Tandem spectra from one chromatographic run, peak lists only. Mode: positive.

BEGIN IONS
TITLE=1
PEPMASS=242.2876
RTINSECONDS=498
86.1108 64
88.9831 54
111.0481 59
113.0231 107
128.9696 56
129.0612 72
138.0730 72
160.0887 59
217.1556 62
242.2886 999
END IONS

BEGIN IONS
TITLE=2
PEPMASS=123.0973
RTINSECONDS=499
80.0433 112
82.0710 127
83.0683 999
95.0712 311
98.9544 97
107.0788 224
123.0956 443
END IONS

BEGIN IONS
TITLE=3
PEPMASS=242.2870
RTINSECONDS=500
85.0934 72
85.1073 128
95.0103 40
113.0223 65
129.0496 53
193.9112 75
201.1046 78
223.1495 72
242.2876 999
END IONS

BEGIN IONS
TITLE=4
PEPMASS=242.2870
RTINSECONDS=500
129.0561 129
145.0540 124
159.0791 47
169.0422 150
197.2054 77
242.2847 999
END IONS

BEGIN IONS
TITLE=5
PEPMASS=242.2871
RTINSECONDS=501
78.0387 78
85.1084 132
111.0427 54
113.0177 52
229.1379 70
242.2882 999
END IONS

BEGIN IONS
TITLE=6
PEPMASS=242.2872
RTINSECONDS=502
85.1092 128
111.0472 94
113.0212 64
128.9849 84
129.0515 116
167.1054 73
223.1656 41
226.1349 41
242.2879 999
END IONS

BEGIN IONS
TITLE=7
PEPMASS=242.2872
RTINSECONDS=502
79.0290 81
85.1110 78
95.0086 72
111.0814 96
113.0227 56
129.0482 100
145.0486 75
178.0814 72
226.1424 62
242.2875 999
END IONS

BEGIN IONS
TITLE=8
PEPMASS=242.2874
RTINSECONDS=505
93.0313 80
100.1179 73
113.0412 49
121.1031 83
129.0495 112
148.0609 52
160.0901 52
210.8930 49
212.1224 70
242.2877 999
END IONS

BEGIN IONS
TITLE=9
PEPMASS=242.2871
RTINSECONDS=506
93.0532 49
94.0717 62
95.0686 53
111.0395 67
129.0561 147
133.0253 47
147.0311 96
161.1829 40
198.1260 45
242.2892 999
END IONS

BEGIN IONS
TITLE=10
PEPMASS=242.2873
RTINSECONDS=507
90.9803 53
111.0408 110
113.0245 46
131.0343 73
147.0418 42
157.0853 38
187.0972 40
199.2354 31
207.1286 35
242.2887 999
END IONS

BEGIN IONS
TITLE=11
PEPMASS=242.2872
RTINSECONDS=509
85.1091 247
102.0307 68
113.1470 50
120.0489 86
123.0839 97
129.0497 82
160.0645 86
162.1080 68
181.1775 82
242.2873 999
END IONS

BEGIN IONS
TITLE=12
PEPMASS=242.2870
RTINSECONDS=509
78.0154 68
100.1182 63
119.0640 61
124.1082 102
129.0492 58
130.0554 88
167.0629 61
178.1090 83
229.1001 73
242.2885 999
END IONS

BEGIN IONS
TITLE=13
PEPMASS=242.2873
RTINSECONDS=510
77.0116 147
85.1023 121
113.0266 173
129.0496 94
142.1653 90
145.0921 87
147.0259 140
160.0992 60
242.2876 999
END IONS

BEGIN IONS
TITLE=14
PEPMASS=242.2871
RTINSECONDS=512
85.1079 158
111.0427 42
111.1035 60
129.0549 88
146.0454 109
163.1125 144
174.1116 74
184.0804 81
199.1061 46
242.2859 999
END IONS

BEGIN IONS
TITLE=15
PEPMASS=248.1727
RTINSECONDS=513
83.0666 69
93.0754 53
107.0668 80
124.0924 999
125.0920 60
148.0909 156
165.1211 115
END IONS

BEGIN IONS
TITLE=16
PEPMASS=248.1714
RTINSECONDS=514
83.0664 144
107.0657 254
108.0622 66
124.0916 999
125.0957 166
134.0968 90
147.0734 50
148.0925 382
165.1179 240
189.1105 103
END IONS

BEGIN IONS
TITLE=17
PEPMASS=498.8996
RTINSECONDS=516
87.0531 125
88.0549 125
90.9826 999
98.9861 99
133.0695 91
158.9692 399
159.0808 110
166.0102 118
226.9520 232
311.1526 106
END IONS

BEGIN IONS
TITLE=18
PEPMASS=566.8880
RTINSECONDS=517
90.9826 999
158.9670 207
170.9638 111
226.9538 326
228.0249 96
282.2818 181
283.2814 233
299.2950 104
310.3109 389
429.2733 111
END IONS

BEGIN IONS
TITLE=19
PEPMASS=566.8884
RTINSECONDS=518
90.9843 999
107.0663 138
158.9716 127
164.9382 127
226.9551 441
282.2779 213
299.3137 165
310.3115 363
362.9275 135
430.9224 168
END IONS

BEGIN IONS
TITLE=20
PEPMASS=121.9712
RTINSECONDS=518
80.0581 560
105.0472 240
108.0816 599
121.9707 999
END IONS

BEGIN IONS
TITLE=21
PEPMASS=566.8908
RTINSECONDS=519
90.9826 999
121.0333 96
158.9688 288
226.9539 266
282.2838 145
283.2855 281
309.3261 111
310.3312 142
311.3211 145
362.9245 102
END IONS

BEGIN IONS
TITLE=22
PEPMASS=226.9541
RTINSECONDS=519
90.9834 999
102.9625 79
116.9782 383
117.9809 86
118.9688 68
119.9694 86
126.0809 75
143.9653 68
148.0910 68
161.9704 79
END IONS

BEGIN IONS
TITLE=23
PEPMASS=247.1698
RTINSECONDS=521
83.0666 251
107.0659 109
124.0923 999
125.0951 57
148.0902 154
149.0918 64
165.1183 93
189.1179 45
190.1074 42
206.1427 68
END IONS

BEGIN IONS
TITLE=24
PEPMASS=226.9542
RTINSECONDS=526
90.9833 129
93.9620 87
102.9602 60
116.9772 999
117.9843 604
118.9750 93
119.9832 99
126.9728 150
129.9762 72
156.8935 76
END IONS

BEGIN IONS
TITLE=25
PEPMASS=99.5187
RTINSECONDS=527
84.0877 78
88.0109 420
89.0101 49
92.9514 72
94.9524 54
96.9515 45
97.0163 999
97.9500 72
97.9885 80
98.0125 260
END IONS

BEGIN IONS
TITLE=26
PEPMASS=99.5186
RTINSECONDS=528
78.0053 62
79.0137 85
88.0113 251
89.0093 76
92.9551 123
94.0068 54
97.0156 999
98.0141 167
END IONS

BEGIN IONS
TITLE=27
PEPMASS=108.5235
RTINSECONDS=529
84.0097 475
88.0116 275
88.0320 76
89.0093 73
96.0179 161
97.0164 999
98.0131 85
98.9566 76
105.0107 240
106.0229 258
END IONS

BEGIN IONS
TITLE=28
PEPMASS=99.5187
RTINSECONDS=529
79.0053 98
79.0224 45
84.0059 56
87.0106 47
88.0120 587
89.0106 127
92.9550 82
97.0159 999
97.8755 69
98.0145 122
END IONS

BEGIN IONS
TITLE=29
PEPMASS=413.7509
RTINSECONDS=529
84.9671 235
136.9350 999
154.9460 835
158.8956 175
158.9346 175
172.9548 977
190.9685 525
195.9693 183
228.9798 320
232.9305 220
END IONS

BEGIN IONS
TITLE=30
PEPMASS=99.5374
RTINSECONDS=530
74.9444 197
76.9810 147
79.0064 399
88.0107 512
89.0100 277
92.9544 185
94.9538 80
96.0196 160
97.0167 999
98.0174 222
END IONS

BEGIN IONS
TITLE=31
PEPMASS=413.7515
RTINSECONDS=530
132.9348 171
136.9359 915
154.9491 391
172.9551 999
176.9434 230
190.9637 779
194.9558 220
228.9798 246
232.9324 184
348.8905 230
END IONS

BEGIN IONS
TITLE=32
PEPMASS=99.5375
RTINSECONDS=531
74.9447 231
79.0223 136
84.9632 111
88.0131 669
88.0313 359
89.0359 165
92.9551 277
97.0161 999
97.0348 186
98.0160 264
END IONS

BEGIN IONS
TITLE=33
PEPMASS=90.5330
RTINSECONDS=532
74.9431 217
77.0189 225
79.0052 178
79.0223 271
81.0401 225
85.0121 318
86.0210 232
87.0156 503
88.0106 798
88.0291 999
END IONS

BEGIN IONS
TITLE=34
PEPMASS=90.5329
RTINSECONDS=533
79.0290 842
87.0108 999
88.0101 891
88.0304 385
89.0084 975
END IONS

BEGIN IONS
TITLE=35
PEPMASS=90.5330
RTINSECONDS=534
79.0269 749
87.0110 999
88.0107 358
88.0293 391
END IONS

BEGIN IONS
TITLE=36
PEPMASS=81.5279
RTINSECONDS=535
76.5227 999
79.0221 47
END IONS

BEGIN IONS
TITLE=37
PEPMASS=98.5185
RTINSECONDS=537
75.0040 69
76.9395 56
77.0215 67
80.9460 48
81.9489 52
87.0118 817
88.0141 97
89.0083 98
90.9542 338
96.0159 999
END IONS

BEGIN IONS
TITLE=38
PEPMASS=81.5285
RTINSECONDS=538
76.5229 999
79.0241 94
END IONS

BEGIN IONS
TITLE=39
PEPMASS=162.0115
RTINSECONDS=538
79.0621 142
84.9659 999
89.9444 102
100.9475 153
102.9690 124
113.9660 105
116.9782 127
133.9759 116
134.9478 109
147.9768 120
END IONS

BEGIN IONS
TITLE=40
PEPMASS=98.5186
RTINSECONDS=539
75.0043 60
78.0064 219
86.0299 103
87.0106 999
87.0317 90
88.0139 131
90.9522 393
95.0181 67
96.0156 542
97.0159 329
END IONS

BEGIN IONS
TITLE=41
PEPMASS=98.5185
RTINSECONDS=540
75.0035 60
76.0009 63
78.0055 202
85.0088 54
87.0114 999
88.0092 80
90.9539 272
95.0190 47
96.0162 949
97.0162 297
END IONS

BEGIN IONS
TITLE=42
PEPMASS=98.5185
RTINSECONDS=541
84.0101 70
86.0138 152
87.0109 999
88.0105 91
90.9544 210
92.9544 72
93.0135 60
95.0171 88
96.0157 594
97.0128 86
END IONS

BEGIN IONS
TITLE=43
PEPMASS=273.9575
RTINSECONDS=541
84.9668 999
102.9765 289
120.9891 219
158.9351 153
174.9043 149
203.9376 146
210.9532 229
212.9414 129
234.9552 415
240.9472 176
END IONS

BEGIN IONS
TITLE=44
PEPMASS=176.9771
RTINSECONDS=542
84.9664 999
86.0103 300
90.9523 240
102.9768 285
118.9736 245
124.0588 220
130.0057 210
131.9780 230
134.8692 160
171.9654 255
END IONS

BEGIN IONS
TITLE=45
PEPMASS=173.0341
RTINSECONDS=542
81.0011 313
84.9656 636
88.0239 254
99.0099 767
104.0129 345
108.9953 268
122.0236 999
127.0011 377
131.9816 263
150.0204 736
END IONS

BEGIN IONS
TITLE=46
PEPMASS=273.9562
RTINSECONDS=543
84.9651 999
102.9738 215
138.9971 176
176.9418 153
186.9379 153
188.9766 194
212.9587 150
232.9314 150
234.9561 365
252.9602 153
END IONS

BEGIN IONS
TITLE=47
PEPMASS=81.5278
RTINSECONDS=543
76.5229 999
77.0246 60
END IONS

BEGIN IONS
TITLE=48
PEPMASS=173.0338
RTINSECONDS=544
80.9990 165
84.9660 323
89.9489 168
97.9743 183
99.0098 288
102.9768 160
104.0125 143
122.0253 999
127.0045 398
150.0208 383
END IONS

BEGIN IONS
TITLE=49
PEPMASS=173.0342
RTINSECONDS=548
84.9681 332
88.0224 202
97.0138 336
99.0096 509
104.0139 256
108.9924 144
122.0241 999
127.0022 232
132.0096 521
150.0180 486
END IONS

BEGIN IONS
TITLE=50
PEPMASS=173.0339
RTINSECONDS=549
84.9675 459
88.0217 337
90.9094 270
99.0087 792
104.0151 422
108.9931 314
117.0183 322
122.0251 999
132.0098 329
150.0208 444
END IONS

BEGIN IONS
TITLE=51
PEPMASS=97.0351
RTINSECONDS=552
77.0102 188
78.0062 449
86.9900 145
87.0130 999
87.9511 152
90.9534 586
95.0204 340
END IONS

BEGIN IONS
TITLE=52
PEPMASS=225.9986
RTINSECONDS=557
74.9603 249
90.9541 291
97.9730 217
107.9557 205
118.9463 355
136.9588 330
138.9686 284
156.9801 265
174.9888 999
184.9723 623
END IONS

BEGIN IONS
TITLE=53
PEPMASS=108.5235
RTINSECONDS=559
78.0062 151
86.0145 157
87.0112 999
90.9541 108
93.0135 91
95.0093 93
96.0161 817
104.0025 65
105.0206 117
106.0176 102
END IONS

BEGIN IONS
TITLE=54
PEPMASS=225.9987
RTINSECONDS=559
74.9599 272
90.9525 225
113.9685 177
116.9782 299
118.9471 606
136.9617 269
156.9822 242
174.9896 999
175.9918 266
184.9737 736
END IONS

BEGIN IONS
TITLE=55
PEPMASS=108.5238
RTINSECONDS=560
76.0032 62
78.0074 101
83.9534 62
84.0103 111
86.0115 197
87.0106 922
90.9537 201
95.0180 141
96.0163 999
105.0204 133
END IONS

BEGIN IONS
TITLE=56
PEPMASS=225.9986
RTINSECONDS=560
84.9656 224
113.9687 227
116.9776 419
118.9478 386
136.9613 318
156.9805 282
174.9878 980
181.9569 227
184.9747 999
202.9855 178
END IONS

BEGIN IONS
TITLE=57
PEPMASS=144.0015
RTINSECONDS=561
79.0034 165
80.9987 165
84.9665 728
97.0136 315
99.0097 311
104.0141 241
120.0283 143
121.9704 424
122.0253 999
124.0350 139
END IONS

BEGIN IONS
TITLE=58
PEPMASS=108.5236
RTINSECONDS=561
78.0056 96
84.0105 110
86.0132 170
87.0112 999
90.9545 137
95.0181 178
96.0155 567
99.9547 110
104.0042 92
105.0213 73
END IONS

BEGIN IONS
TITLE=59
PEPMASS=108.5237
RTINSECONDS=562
76.0058 81
86.0138 287
87.0103 999
90.9557 117
95.0176 117
95.9896 68
96.0168 910
97.0133 45
99.9556 240
100.9520 53
END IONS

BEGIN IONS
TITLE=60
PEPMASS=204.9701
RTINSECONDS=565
84.9660 999
102.9754 144
118.9399 126
131.9812 165
138.9949 165
141.0119 119
146.9333 119
168.0027 140
174.9878 599
178.9539 186
END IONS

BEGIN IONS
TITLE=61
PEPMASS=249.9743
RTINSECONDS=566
84.9649 217
166.9624 211
167.9190 190
174.9889 267
184.9740 357
185.9328 252
186.9372 322
203.9413 999
204.9490 229
208.9416 217
END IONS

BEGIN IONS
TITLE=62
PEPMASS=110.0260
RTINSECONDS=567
78.0060 87
87.0112 999
88.0107 55
88.0300 52
90.9527 66
96.0159 985
97.0165 103
99.9548 44
105.0200 91
106.0212 64
END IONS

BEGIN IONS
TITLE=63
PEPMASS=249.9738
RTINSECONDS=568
84.9677 156
167.9213 278
185.9294 347
186.9384 212
193.0052 163
200.9492 250
203.9408 999
205.9384 427
208.9482 208
234.9550 191
END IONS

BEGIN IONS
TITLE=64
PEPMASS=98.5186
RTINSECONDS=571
84.0037 42
87.0119 999
88.0117 79
88.9604 77
90.9518 296
93.0159 79
93.9623 41
95.0403 41
96.0156 924
END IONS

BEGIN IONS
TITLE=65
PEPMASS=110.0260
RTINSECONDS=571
78.0062 63
87.0112 999
90.9539 86
96.0158 749
97.0162 87
105.0202 74
106.0202 72
107.0206 50
END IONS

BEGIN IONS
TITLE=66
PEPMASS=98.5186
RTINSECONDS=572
78.0009 51
87.0111 968
88.0285 43
90.9544 307
95.0193 54
96.0161 999
97.0167 109
END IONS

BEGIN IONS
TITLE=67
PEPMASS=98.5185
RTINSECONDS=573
83.9985 42
87.0109 999
90.9535 124
95.0170 89
96.0164 681
97.0145 133
END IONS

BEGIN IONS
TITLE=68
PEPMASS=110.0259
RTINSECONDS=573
78.0063 93
87.0108 974
90.9547 67
95.0177 50
96.0160 999
97.0170 96
99.9536 96
105.0190 43
END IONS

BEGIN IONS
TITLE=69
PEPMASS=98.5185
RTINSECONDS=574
75.0066 52
78.0065 158
79.0250 95
84.0116 81
86.0013 44
87.0108 884
90.9541 458
95.0174 92
96.0156 999
96.0643 44
END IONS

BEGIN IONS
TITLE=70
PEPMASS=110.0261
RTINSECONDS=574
78.0060 74
87.0111 999
90.9540 59
96.0159 772
97.0157 59
105.0212 102
106.0211 61
END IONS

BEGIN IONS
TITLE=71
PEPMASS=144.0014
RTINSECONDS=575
84.9666 999
90.9501 152
99.0070 132
102.9751 417
104.0168 244
115.9725 115
120.0307 254
121.9698 633
122.0262 349
140.9885 112
END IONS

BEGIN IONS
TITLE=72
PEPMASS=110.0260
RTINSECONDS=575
87.0112 999
90.9540 67
96.0160 683
97.0150 60
99.9533 43
106.0198 45
END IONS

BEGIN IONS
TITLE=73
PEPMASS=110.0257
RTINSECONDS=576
78.0049 64
87.0106 999
90.9533 53
96.0159 789
97.0157 82
99.9540 89
105.0209 80
END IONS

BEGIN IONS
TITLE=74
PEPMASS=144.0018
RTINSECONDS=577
79.0029 123
80.9986 123
84.9667 999
92.9541 138
99.0094 180
113.9706 273
120.0272 147
121.9693 285
122.0237 378
131.9667 126
END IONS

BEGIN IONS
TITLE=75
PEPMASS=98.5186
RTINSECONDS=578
75.0065 56
78.0060 88
85.0104 83
87.0102 826
90.9550 301
91.9607 59
96.0165 999
END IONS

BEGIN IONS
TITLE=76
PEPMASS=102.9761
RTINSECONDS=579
77.0252 250
79.0035 116
79.0245 633
80.0258 268
84.9652 490
88.0305 999
97.0206 152
97.0358 214
END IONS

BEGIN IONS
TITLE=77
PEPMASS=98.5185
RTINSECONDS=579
74.9423 56
78.0061 59
80.0428 75
83.0058 96
87.0112 671
90.9539 346
96.0161 999
END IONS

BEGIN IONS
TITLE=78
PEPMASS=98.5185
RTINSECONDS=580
78.0067 130
86.0129 56
87.0114 999
88.9600 47
90.9539 334
96.0170 568
97.0062 74
END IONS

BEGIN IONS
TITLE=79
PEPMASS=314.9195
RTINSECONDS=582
84.9672 360
88.9614 234
182.9263 256
246.9156 241
263.9096 999
273.8962 218
276.9127 245
291.9075 237
294.9197 321
312.9283 406
END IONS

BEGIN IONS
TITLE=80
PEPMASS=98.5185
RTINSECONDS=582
74.9590 78
77.0223 78
84.0126 107
85.9365 75
86.9810 88
87.0111 999
90.9539 554
94.9986 112
95.0168 127
96.0167 544
END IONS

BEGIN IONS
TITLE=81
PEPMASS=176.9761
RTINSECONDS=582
84.9662 365
89.9500 373
90.9536 444
97.0135 999
106.9996 753
116.9778 500
125.0093 396
141.9638 436
153.9594 793
166.0334 405
END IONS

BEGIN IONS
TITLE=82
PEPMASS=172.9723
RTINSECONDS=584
80.9990 214
84.9659 506
88.0232 164
102.9766 160
107.9559 210
108.9940 246
122.0237 999
125.9698 342
127.0007 192
150.0205 333
END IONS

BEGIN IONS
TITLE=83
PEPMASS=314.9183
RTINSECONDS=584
84.9671 999
156.8918 456
174.9039 442
192.9157 315
245.8952 297
263.9037 908
264.9146 470
266.9142 274
273.8885 379
291.9006 319
END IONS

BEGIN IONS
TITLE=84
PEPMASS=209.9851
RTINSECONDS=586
84.9671 999
131.0067 115
140.9650 135
142.9878 166
168.9288 106
174.9887 135
176.9841 163
186.9374 135
203.9419 223
204.9758 149
END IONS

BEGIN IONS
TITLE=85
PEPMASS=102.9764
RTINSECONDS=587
74.9833 72
77.0237 95
79.0009 81
79.0243 239
84.0165 122
84.9648 103
88.0297 999
89.0276 99
90.0268 297
97.0341 518
END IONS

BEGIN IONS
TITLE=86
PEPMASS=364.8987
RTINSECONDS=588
84.9677 215
205.9267 173
288.8940 181
295.8952 207
305.8634 683
306.8638 164
307.8585 232
323.8735 999
324.8778 565
343.8823 223
END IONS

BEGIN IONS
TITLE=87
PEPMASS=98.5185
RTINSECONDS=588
78.0039 169
87.0099 999
90.9545 487
91.9616 76
92.9517 48
96.0165 684
END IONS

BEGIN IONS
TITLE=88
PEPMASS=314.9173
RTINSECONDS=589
84.9644 522
210.9254 244
245.8965 248
246.9001 195
263.9075 999
264.9198 263
273.8934 736
282.9344 244
291.8996 313
294.9222 252
END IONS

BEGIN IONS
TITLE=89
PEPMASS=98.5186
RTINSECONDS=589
78.0058 148
81.9448 76
86.0124 100
87.0111 999
87.0373 68
90.9541 429
96.0148 795
END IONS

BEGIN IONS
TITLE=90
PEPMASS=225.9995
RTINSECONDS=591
90.9537 219
97.9729 161
107.9590 147
113.9704 356
117.9809 156
118.9481 408
131.9803 133
136.9597 226
174.9906 999
184.9721 517
END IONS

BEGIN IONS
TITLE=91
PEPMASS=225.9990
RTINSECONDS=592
113.9677 244
115.9859 234
116.9773 226
118.9471 442
135.9483 288
136.9583 496
156.9787 313
167.9216 259
174.9887 974
184.9755 999
END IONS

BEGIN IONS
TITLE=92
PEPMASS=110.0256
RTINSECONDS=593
78.0060 65
87.0112 999
96.0159 758
97.0166 60
99.9533 71
105.0217 46
106.0208 57
END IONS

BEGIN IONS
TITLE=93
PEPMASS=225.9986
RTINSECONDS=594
84.9672 213
117.9846 247
118.9516 383
128.9536 238
136.9587 278
138.9682 358
156.9786 213
174.9888 999
184.9708 221
203.9439 315
END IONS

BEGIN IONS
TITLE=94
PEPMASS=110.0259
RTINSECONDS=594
78.0067 85
86.0148 66
87.0108 999
88.0132 51
96.0164 760
99.9543 67
105.0219 62
END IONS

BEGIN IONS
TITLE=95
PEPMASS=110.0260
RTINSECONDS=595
78.0062 82
87.0113 999
96.0162 875
97.0150 57
99.9564 99
105.0202 68
END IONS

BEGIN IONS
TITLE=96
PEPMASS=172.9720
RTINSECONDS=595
84.9662 999
97.0184 190
99.0101 297
102.9770 247
104.0152 209
120.9848 161
122.0216 117
125.9659 228
132.0073 250
142.9889 221
END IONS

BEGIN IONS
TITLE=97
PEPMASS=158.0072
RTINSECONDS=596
79.0041 403
90.9548 358
97.0130 999
106.9977 335
125.0066 558
131.9765 170
133.9845 507
135.9510 165
142.9882 576
152.9557 183
END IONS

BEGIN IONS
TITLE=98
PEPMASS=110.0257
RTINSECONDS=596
78.0062 49
87.0114 999
90.9540 65
96.0160 954
99.9547 51
105.0174 43
END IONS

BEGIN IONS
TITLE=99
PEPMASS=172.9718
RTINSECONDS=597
84.9656 999
90.9098 101
97.0035 136
104.0002 103
107.9566 105
122.0239 208
135.9824 96
148.9879 82
149.9874 87
150.0165 381
END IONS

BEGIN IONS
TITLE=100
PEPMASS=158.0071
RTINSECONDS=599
79.0043 999
90.9547 687
97.0146 825
97.9735 267
106.9977 822
113.9685 361
118.9506 212
125.0079 437
133.9845 381
142.9895 947
END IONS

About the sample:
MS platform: impact
Method: organic extract, LC-MS positive
Run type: blank
Project: Leishmania major ear infection Apr 2017
